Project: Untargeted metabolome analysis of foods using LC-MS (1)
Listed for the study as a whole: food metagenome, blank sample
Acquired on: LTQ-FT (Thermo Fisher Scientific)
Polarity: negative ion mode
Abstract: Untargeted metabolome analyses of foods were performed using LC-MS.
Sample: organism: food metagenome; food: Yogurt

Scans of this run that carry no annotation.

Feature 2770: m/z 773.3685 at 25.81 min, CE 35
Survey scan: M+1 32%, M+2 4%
354.318/3
384.262/2
428.227/2
557.392/2
559.319/1
614.292/1
667.477/2
672.507/4
685.469/10
699.486/4
711.437/10
729.414/100
743.395/4
755.405/10

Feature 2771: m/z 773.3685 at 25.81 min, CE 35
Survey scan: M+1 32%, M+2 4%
354.295/4
384.320/2
428.221/2
557.246/2
559.416/1
667.413/2
672.451/3
673.437/2
685.403/9
686.415/4
699.482/4
711.443/9
712.481/4
729.417/100
730.437/38
743.451/3
755.409/10
756.522/4

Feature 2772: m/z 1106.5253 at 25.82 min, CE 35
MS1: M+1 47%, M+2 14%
700.427/100
1085.954/1

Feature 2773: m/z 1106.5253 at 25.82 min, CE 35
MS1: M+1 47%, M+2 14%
540.315/1
541.505/1
700.466/100
701.508/45

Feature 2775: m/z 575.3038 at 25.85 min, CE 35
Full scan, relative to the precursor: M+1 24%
487.374/12
488.463/4
501.283/4
502.435/2
513.362/3
514.395/1
531.364/100
532.346/24
545.352/7
546.389/2
557.316/3

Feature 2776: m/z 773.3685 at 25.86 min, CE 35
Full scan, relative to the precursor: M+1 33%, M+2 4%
354.270/3
384.222/2
426.286/1
428.301/2
557.304/3
559.323/1
614.427/1
667.363/2
672.510/4
685.499/10
699.523/3
711.410/10
729.434/100
743.377/4
755.487/9

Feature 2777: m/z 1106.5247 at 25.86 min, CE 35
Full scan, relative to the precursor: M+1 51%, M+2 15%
540.425/2
700.502/100

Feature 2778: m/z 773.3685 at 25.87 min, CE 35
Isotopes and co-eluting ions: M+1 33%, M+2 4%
354.323/3
384.195/2
428.276/2
557.302/2
559.336/1
667.513/2
672.456/5
685.427/8
686.486/4
699.505/2
700.452/1
711.363/8
712.518/4
729.428/100
730.408/41
743.361/3
755.425/9
756.510/4

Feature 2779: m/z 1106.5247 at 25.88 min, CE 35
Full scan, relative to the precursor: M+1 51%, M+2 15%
700.423/100
701.487/19

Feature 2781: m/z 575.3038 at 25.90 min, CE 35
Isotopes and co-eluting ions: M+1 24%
487.390/13
488.471/4
501.383/4
502.429/2
513.354/4
514.406/1
531.353/100
532.406/26
545.352/7
546.424/2
557.394/3
558.427/1

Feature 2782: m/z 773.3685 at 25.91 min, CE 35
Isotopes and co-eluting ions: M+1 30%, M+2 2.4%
354.308/3
384.246/2
426.188/1
428.391/2
515.304/1
557.300/2
559.437/1
614.440/2
667.508/2
672.575/3
685.345/10
699.462/4
711.384/11
729.430/100
743.470/3
755.510/11

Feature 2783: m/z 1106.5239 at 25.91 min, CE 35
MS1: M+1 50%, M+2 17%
700.451/100
701.477/19

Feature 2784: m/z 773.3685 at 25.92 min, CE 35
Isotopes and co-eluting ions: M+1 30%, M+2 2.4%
543.337/4
587.431/7
669.445/2
673.385/5
674.383/4
686.455/8
687.443/7
700.463/5
701.489/3
712.409/7
713.508/9
729.554/11
730.456/100
731.513/62
744.486/4
745.416/7
756.569/11
757.475/16

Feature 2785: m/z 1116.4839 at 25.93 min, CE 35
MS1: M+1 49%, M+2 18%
467.380/3
484.122/2
613.260/2
630.260/2
711.310/3
728.236/2
841.032/1
970.371/1
1025.712/1
1036.518/2
1037.557/5
1054.522/12
1055.511/3
1072.553/4
1080.341/11
1081.509/25
1098.474/57
1099.549/100

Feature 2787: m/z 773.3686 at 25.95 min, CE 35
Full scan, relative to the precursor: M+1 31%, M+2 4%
543.237/3
558.399/3
587.377/6
673.421/4
674.447/4
683.343/3
686.407/7
687.520/9
700.415/3
701.468/3
712.442/8
713.472/10
729.480/9
730.477/100
731.515/61
745.424/7
756.375/10
757.435/23

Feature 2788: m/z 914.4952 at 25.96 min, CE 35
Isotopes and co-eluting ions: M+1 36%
336.295/11
354.296/32
451.363/22
469.479/6
539.514/11
557.484/15
600.453/9
636.579/8
654.510/93
711.457/100
783.404/8
785.361/5
852.633/4
869.533/22
870.617/9
883.616/5
896.466/85
897.533/12

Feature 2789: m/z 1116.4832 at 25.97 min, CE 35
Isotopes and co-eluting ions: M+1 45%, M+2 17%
502.529/1
586.215/2
630.547/3
728.504/4
811.245/2
856.739/1
986.578/1
1036.389/2
1037.473/7
1054.411/4
1055.487/8
1063.437/2
1067.240/2
1072.549/8
1080.689/10
1081.437/18
1098.423/74
1099.434/100

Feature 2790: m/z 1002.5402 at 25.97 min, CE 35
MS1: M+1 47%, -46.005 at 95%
791.807/100
968.454/66
984.640/60

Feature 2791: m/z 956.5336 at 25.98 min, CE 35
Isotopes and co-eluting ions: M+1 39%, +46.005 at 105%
356.191/4
398.358/6
557.529/18
574.516/6
598.426/8
616.446/9
640.267/4
655.403/6
658.490/41
721.551/3
738.323/3
739.523/35
754.549/4
782.531/22
850.591/3
896.473/8
914.594/100
939.560/26

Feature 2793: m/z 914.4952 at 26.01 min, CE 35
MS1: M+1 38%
336.312/8
354.306/35
451.189/21
539.461/4
557.481/10
558.542/4
600.563/5
636.413/5
654.418/100
693.544/3
711.446/98
783.297/6
851.698/4
852.513/6
869.560/14
870.659/9
896.403/52
897.490/16

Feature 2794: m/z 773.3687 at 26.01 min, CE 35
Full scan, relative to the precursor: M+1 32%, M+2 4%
354.349/2
543.306/4
587.448/5
673.544/3
674.513/4
686.371/7
687.517/8
700.577/3
701.560/3
712.444/8
713.480/8
727.419/3
730.381/100
731.418/51
744.471/3
745.437/5
756.437/8
757.526/17

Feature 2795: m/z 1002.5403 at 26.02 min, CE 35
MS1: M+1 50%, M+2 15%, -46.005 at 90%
777.930/24
872.198/42
887.869/66
974.937/75
984.618/100
985.557/33

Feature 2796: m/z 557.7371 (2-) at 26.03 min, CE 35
369.310/3
467.250/2
518.109/1
526.862/4
536.138/2
540.155/36
540.916/6
548.924/100
630.351/3
631.439/2
727.608/1
728.480/3
729.489/2

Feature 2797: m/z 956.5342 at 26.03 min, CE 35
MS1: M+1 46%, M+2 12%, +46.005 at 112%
338.116/3
356.384/4
441.389/5
557.477/17
616.470/5
640.326/4
655.722/4
658.316/38
721.593/3
738.722/5
739.519/27
782.590/20
789.800/3
790.563/4
850.342/4
896.508/6
914.681/100
939.682/19

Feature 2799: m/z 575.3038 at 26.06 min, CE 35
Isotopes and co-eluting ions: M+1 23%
469.415/2
487.352/19
501.353/6
513.403/5
531.318/100
545.311/6
557.296/4

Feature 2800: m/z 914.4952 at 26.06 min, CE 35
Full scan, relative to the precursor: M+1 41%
336.264/7
354.306/32
451.257/24
469.298/4
539.329/4
557.378/10
558.330/4
636.373/7
654.395/100
693.425/6
711.518/100
783.615/4
852.513/5
869.662/13
870.630/4
878.446/4
896.477/55
897.523/15

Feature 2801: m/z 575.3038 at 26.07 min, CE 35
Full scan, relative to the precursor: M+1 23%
487.335/3
488.335/11
489.360/5
502.352/4
503.427/1
514.430/4
515.402/2
532.212/100
533.305/26
546.358/7
547.447/2
558.272/5
559.437/1
567.896/1

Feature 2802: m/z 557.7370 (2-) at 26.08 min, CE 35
369.239/3
467.300/2
513.323/1
526.857/5
527.461/3
535.924/2
540.215/32
540.987/4
548.937/100
630.401/3
728.318/4

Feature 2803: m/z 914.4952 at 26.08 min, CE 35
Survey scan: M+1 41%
336.268/8
354.266/37
355.317/18
451.323/16
452.327/15
469.411/8
557.445/12
558.584/12
636.520/8
654.464/100
655.509/66
711.457/84
712.508/78
783.388/8
870.681/14
896.687/40
897.594/48
898.607/10

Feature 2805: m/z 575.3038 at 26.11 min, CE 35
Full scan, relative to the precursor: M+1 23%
469.373/1
487.453/16
501.380/6
513.372/5
531.415/100
545.304/8
557.455/4

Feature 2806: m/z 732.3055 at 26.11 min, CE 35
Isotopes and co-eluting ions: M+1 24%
369.354/5
387.242/1
449.327/2
467.201/10
484.315/1
670.346/1
696.289/5
714.359/100

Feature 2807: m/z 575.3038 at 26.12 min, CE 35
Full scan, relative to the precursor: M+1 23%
487.289/2
488.348/11
489.443/5
502.379/2
503.409/1
514.336/4
515.344/2
532.234/100
533.316/34
546.333/6
547.448/2
558.309/4
567.965/1

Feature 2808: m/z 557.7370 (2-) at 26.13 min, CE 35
369.351/3
467.285/3
513.335/2
518.062/1
526.783/4
527.418/2
536.074/4
540.149/42
540.941/4
548.912/100
612.221/1
630.395/3
728.279/3
729.414/2

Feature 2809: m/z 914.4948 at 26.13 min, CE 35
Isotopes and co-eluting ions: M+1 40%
336.313/9
354.352/41
355.360/17
451.275/25
452.348/10
539.422/9
540.483/7
557.579/7
558.396/7
600.566/6
654.446/100
655.466/58
711.416/85
712.483/66
783.309/8
896.510/28
897.461/68
898.535/10

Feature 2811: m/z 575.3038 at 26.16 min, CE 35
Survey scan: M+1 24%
469.458/1
487.417/16
501.402/6
513.402/5
531.322/100
545.374/8
557.321/3

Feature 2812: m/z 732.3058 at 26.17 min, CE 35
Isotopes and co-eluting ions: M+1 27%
369.255/6
387.326/2
449.237/1
467.244/8
696.378/5
714.381/100

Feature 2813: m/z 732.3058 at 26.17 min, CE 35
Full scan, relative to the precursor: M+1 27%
369.255/6
370.384/3
387.240/2
449.179/1
467.284/8
468.306/2
670.333/1
696.281/5
697.402/1
714.324/100
715.345/41

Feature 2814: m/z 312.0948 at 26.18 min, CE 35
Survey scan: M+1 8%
165.956/1
178.090/3
190.044/1
207.015/15
222.029/100
264.148/1
269.197/3
270.150/2
295.118/1

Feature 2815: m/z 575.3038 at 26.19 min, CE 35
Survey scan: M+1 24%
459.523/1
470.358/1
487.430/3
488.387/12
489.404/2
502.492/4
503.451/2
514.324/5
531.442/15
532.349/100
533.374/19
546.372/9
547.452/1
558.331/4

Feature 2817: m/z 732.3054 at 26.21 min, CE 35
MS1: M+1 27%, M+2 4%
369.254/7
449.099/1
467.333/9
696.312/4
714.354/100

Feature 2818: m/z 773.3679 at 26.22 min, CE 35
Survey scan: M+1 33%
354.288/4
384.319/2
428.187/2
557.281/2
667.428/2
672.373/4
685.490/9
686.435/3
699.453/3
700.461/2
711.372/8
712.521/5
729.419/100
730.415/45
743.360/3
744.522/2
755.389/10
756.421/5

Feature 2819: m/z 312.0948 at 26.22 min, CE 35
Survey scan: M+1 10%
166.042/2
178.103/3
179.115/1
207.034/19
222.048/100
264.042/2
269.151/4
270.076/2

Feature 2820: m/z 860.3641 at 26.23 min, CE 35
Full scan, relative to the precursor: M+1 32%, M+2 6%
369.218/2
467.322/3
484.500/2
485.200/1
595.261/3
613.367/2
714.324/2
759.391/1
780.521/6
781.570/2
798.503/7
799.475/7
806.326/3
816.499/2
824.451/22
825.436/20
842.352/100
843.346/85

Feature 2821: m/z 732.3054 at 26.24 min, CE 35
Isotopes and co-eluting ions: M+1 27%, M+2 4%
369.333/6
370.233/2
387.320/3
467.201/10
468.244/2
485.314/1
696.264/6
697.397/2
714.373/100
715.384/37

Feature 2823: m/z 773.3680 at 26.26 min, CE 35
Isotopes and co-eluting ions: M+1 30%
354.302/2
384.181/2
426.330/1
428.337/2
557.395/3
559.375/1
614.430/1
667.531/2
672.516/4
685.417/9
699.552/3
711.417/9
729.424/100
743.537/2
755.499/10

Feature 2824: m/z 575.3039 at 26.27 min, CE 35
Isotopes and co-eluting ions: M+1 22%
487.377/14
488.377/4
501.378/4
502.402/1
513.342/4
514.420/1
531.364/100
532.351/22
545.377/7
546.404/2
557.298/4
558.328/1

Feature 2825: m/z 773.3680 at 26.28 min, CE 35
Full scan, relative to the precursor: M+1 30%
354.245/4
384.291/2
428.357/2
557.280/3
667.367/2
672.361/3
673.528/1
685.368/9
686.494/4
699.444/3
711.408/9
712.412/3
729.420/100
730.472/41
743.428/4
744.468/2
755.379/9
756.497/4

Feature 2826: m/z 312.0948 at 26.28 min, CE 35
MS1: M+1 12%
150.011/1
178.079/3
207.014/17
222.021/100
264.091/1
269.072/3
270.080/1
295.150/1

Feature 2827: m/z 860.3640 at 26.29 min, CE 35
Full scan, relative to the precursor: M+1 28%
369.284/3
467.359/3
472.323/2
595.378/2
613.384/2
714.511/2
780.469/3
781.433/4
798.342/12
799.344/15
807.616/1
816.431/4
824.332/25
825.379/25
842.395/100
843.406/98

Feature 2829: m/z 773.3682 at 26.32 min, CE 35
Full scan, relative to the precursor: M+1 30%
354.386/3
384.292/2
426.300/1
428.338/2
446.338/1
557.310/3
614.369/2
667.430/2
672.455/3
685.387/11
699.458/2
711.503/10
729.419/100
730.398/1
743.387/3
755.540/6

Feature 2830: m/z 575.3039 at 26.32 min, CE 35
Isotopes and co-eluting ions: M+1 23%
469.461/1
487.352/14
488.443/5
501.427/5
502.428/1
513.338/4
514.362/2
531.336/100
532.390/31
545.369/9
546.412/2
557.374/4
558.237/1

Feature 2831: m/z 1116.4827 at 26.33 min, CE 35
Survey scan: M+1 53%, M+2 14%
502.238/1
612.920/2
630.411/3
710.381/2
711.464/2
728.468/5
842.073/2
909.619/2
1036.564/4
1037.548/5
1054.505/12
1055.621/7
1063.543/1
1072.559/6
1080.558/10
1081.522/25
1098.464/83
1099.547/100

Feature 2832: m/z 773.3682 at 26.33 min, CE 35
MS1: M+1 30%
354.277/4
384.303/2
428.197/2
557.368/2
559.499/2
667.487/2
672.488/5
685.393/9
686.501/3
699.461/3
700.418/2
711.417/11
712.430/5
729.417/100
730.409/41
743.470/3
755.380/8
756.480/4

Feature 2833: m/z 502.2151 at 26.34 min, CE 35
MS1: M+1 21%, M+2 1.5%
369.251/13
449.258/2
457.410/2
466.317/8
467.351/11
484.234/100

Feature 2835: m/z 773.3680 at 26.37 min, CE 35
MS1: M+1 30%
354.406/3
384.187/2
426.280/1
428.339/1
446.375/1
515.349/1
557.237/2
667.459/2
672.431/4
685.409/9
699.539/3
711.454/10
729.450/100
743.530/3
755.422/9

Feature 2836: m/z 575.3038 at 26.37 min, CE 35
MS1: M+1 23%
487.338/13
488.449/3
501.331/4
502.377/1
513.392/4
514.400/1
531.337/100
532.296/24
545.374/7
546.383/3
557.350/4
558.362/1

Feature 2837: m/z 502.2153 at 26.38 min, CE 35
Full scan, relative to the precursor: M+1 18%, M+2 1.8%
369.229/11
449.367/2
457.386/2
466.366/7
467.233/10
484.251/100

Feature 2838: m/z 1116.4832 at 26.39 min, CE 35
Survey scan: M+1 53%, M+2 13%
502.353/1
586.391/1
630.535/3
711.411/2
714.353/1
728.438/3
842.552/1
1018.298/1
1036.608/2
1037.576/2
1054.514/9
1055.506/8
1063.435/2
1072.563/7
1080.441/11
1081.458/25
1098.451/66
1099.548/100

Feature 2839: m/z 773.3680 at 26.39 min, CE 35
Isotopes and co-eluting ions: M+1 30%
543.322/8
587.442/11
656.338/4
669.425/3
674.538/5
686.475/5
687.390/15
701.400/4
712.449/6
713.505/19
727.455/5
729.501/12
730.435/94
731.522/100
744.753/6
745.549/10
756.647/12
757.465/39

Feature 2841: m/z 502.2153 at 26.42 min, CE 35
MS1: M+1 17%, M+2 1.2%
369.324/13
449.339/2
457.373/1
466.269/7
467.351/10
484.234/100

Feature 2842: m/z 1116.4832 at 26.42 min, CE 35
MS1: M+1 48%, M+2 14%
467.400/1
586.385/2
630.397/2
684.560/1
728.291/4
843.465/2
970.419/2
1036.415/2
1037.543/5
1054.546/7
1055.453/6
1063.273/3
1072.556/5
1080.410/19
1081.477/24
1082.725/1
1098.494/68
1099.463/100

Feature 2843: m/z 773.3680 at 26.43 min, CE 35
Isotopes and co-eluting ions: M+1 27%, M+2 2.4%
543.384/5
587.322/13
615.330/3
630.412/3
669.488/3
673.370/4
674.518/6
686.524/7
687.535/13
701.507/5
712.418/7
713.463/18
727.404/6
730.353/100
731.423/87
745.426/12
756.467/10
757.410/33

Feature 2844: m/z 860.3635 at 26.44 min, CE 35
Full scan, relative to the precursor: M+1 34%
369.256/2
467.368/2
472.254/2
595.346/3
613.372/2
713.802/1
764.032/1
780.882/2
781.625/2
798.379/11
799.421/10
816.396/4
824.329/19
825.417/15
842.402/100
843.491/84

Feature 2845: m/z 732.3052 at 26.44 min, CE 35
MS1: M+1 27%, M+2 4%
369.316/6
370.357/2
387.216/1
449.254/1
467.258/7
468.242/2
696.209/3
697.369/2
714.336/100
715.368/34

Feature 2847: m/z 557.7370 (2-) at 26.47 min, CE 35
369.269/2
467.254/2
517.807/2
527.028/6
535.927/1
540.146/33
540.879/6
548.941/100
630.418/4
728.393/4
729.312/1

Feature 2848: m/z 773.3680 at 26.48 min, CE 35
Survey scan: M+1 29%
543.421/9
587.444/12
656.297/5
669.347/4
673.334/4
674.466/6
686.517/7
687.458/15
701.369/5
712.290/9
713.420/20
727.596/4
730.383/95
731.373/100
739.420/3
745.466/12
756.499/10
757.417/41

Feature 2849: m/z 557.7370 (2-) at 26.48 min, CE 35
369.367/2
467.346/1
527.067/5
535.916/2
540.147/22
540.922/7
549.003/100
549.897/3
630.326/1
728.244/2

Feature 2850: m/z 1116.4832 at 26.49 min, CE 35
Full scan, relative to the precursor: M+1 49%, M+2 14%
586.322/2
630.543/2
631.490/2
728.265/4
1036.429/2
1037.659/4
1038.569/2
1054.542/3
1055.505/6
1056.414/3
1063.650/2
1072.429/4
1080.471/8
1081.471/21
1082.485/11
1098.463/50
1099.440/100
1100.475/33

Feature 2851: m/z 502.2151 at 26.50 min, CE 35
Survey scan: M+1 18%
369.261/7
370.300/10
450.341/2
458.283/1
466.547/3
467.338/9
468.369/9
484.257/34
485.292/100

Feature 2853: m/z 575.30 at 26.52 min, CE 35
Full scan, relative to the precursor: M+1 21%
469.359/1
487.356/16
501.401/6
513.333/5
531.310/100
545.403/7
557.343/4

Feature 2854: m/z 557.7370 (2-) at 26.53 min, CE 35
369.339/3
467.247/3
518.053/1
526.964/7
536.088/2
540.120/37
540.876/6
548.959/100
612.273/1
630.316/4
728.321/4

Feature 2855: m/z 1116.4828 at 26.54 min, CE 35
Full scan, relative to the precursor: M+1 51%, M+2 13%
613.289/2
630.485/2
728.032/3
843.519/2
1036.559/2
1037.622/2
1038.499/2
1054.407/6
1055.462/12
1056.490/2
1072.495/3
1073.542/2
1080.502/8
1081.478/28
1082.442/10
1098.540/48
1099.524/100
1100.452/54

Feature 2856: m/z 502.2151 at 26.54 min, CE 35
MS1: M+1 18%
369.248/5
370.239/8
450.354/2
466.355/2
467.286/10
468.321/8
484.280/46
485.280/100

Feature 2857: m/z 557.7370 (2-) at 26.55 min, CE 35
369.316/2
467.156/2
526.814/3
527.521/2
535.851/2
539.839/8
540.516/19
549.001/100
630.450/2
728.339/2
